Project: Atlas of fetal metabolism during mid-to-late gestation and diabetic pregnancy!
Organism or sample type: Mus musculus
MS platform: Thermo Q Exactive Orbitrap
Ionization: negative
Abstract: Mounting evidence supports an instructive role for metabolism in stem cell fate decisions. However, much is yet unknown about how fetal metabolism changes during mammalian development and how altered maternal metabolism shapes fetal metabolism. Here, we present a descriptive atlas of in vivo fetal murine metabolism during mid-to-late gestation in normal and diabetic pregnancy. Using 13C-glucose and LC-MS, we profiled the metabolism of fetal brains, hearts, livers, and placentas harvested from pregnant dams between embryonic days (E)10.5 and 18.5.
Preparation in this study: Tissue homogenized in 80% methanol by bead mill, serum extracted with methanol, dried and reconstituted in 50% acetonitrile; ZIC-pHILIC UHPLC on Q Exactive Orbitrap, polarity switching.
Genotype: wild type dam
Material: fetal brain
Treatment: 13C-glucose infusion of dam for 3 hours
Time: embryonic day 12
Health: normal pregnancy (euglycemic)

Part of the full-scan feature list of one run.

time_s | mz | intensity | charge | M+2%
300 | 317.993 | 3.1e4 | - | -
300 | 265.055 | 2.4e4 | - | -
300 | 176.000 | 2.3e4 | - | -
300 | 266.088 | 1.5e4 | - | -
304 | 102.018 | 9.4e4 | - | -
304 | 337.042 | 8.9e4 | - | -
304 | 185.020 | 7.9e4 | - | -
304 | 199.024 | 7.5e4 | - | -
304 | 414.168 | 7.4e4 | 1 | -
304 | 180.032 | 4.9e4 | - | -
304 | 182.055 | 4.5e4 | - | -
304 | 126.985 | 4.1e4 | - | -
304 | 404.165 | 4.0e4 | - | -
304 | 230.102 | 2.3e4 | - | -
304 | 206.076 | 2.3e4 | - | -
304 | 141.065 | 1.9e4 | - | -
304 | 241.037 | 1.8e4 | - | -
304 | 116.049 | 1.8e4 | - | -
304 | 155.106 | 1.5e4 | - | -
304 | 329.122 | 1.5e4 | - | -
304 | 185.026 | 1.5e4 | - | -
307 | 199.068 | 1.5e5 | - | -
307 | 346.089 | 1.1e5 | - | -
307 | 155.044 | 9.9e4 | - | -
307 | 80.972 | 6.9e4 | - | -
307 | 316.115 | 5.1e4 | - | -
307 | 242.042 | 4.2e4 | - | -
307 | 137.034 | 3.9e4 | - | -
307 | 154.049 | 3.0e4 | - | -
307 | 387.115 | 2.5e4 | - | -
307 | 368.070 | 2.4e4 | - | -
307 | 171.039 | 2.2e4 | - | -
307 | 166.021 | 2.0e4 | - | -
307 | 337.078 | 1.4e4 | - | -
310 | 199.006 | 2.0e5 | - | -
310 | 199.045 | 1.5e5 | - | -
310 | 259.128 | 1.3e5 | - | -
310 | 182.971 | 8.3e4 | - | -
310 | 161.007 | 8.3e4 | - | -
310 | 425.107 | 7.0e4 | - | -
310 | 293.113 | 6.4e4 | 1 | -
310 | 389.083 | 6.0e4 | - | -
310 | 403.110 | 5.8e4 | - | -
310 | 433.120 | 5.8e4 | - | -
310 | 199.053 | 3.5e4 | - | -
310 | 198.963 | 3.3e4 | - | -
310 | 437.166 | 3.1e4 | - | -
310 | 199.059 | 2.9e4 | - | -
310 | 199.051 | 2.7e4 | - | -
310 | 338.071 | 2.6e4 | - | -
310 | 199.016 | 2.6e4 | - | -
310 | 336.055 | 2.6e4 | - | -
310 | 158.044 | 2.4e4 | - | -
310 | 94.969 | 2.4e4 | - | -
310 | 76.010 | 1.2e4 | - | -
313 | 303.010 | 1.8e5 | - | -
313 | 136.039 | 1.1e5 | - | -
313 | 182.936 | 1.1e5 | - | -
313 | 225.032 | 7.6e4 | - | -
313 | 302.013 | 4.6e4 | - | -
313 | 187.059 | 3.8e4 | - | -
313 | 184.932 | 3.7e4 | - | -
313 | 236.992 | 3.5e4 | - | -
313 | 325.034 | 3.5e4 | - | -
313 | 78.957 | 3.5e4 | - | -
313 | 191.007 | 3.2e4 | - | -
313 | 357.068 | 3.0e4 | - | -
313 | 166.029 | 2.8e4 | - | -
313 | 434.157 | 2.4e4 | - | -
313 | 224.036 | 2.2e4 | - | -
313 | 406.070 | 2.0e4 | - | -
313 | 324.991 | 1.9e4 | - | -
313 | 254.994 | 1.7e4 | - | -
313 | 459.172 | 1.7e4 | - | -
313 | 514.096 | 1.2e4 | - | -
316 | 157.024 | 1.0e5 | - | -
316 | 182.955 | 7.6e4 | - | -
316 | 380.986 | 7.6e4 | - | -
316 | 265.008 | 7.5e4 | - | -
316 | 199.110 | 7.1e4 | - | -
316 | 407.066 | 6.7e4 | - | -
316 | 261.011 | 5.5e4 | - | -
316 | 443.044 | 5.4e4 | - | -
316 | 390.078 | 5.3e4 | - | -
316 | 420.125 | 5.1e4 | - | -
316 | 621.106 | 4.4e4 | - | -
316 | 113.034 | 3.8e4 | - | -
316 | 422.141 | 2.9e4 | - | -
316 | 503.053 | 2.5e4 | - | -
316 | 437.036 | 2.5e4 | - | -
316 | 643.087 | 2.1e4 | - | -
316 | 305.000 | 2.0e4 | - | -
316 | 379.990 | 2.0e4 | - | -
316 | 159.030 | 1.7e4 | - | -
316 | 114.935 | 1.6e4 | - | -
316 | 122.023 | 1.1e4 | - | -
319 | 182.987 | 8.9e4 | - | -
319 | 191.044 | 8.2e4 | - | -
319 | 198.960 | 6.9e4 | - | -
319 | 298.961 | 5.6e4 | - | -
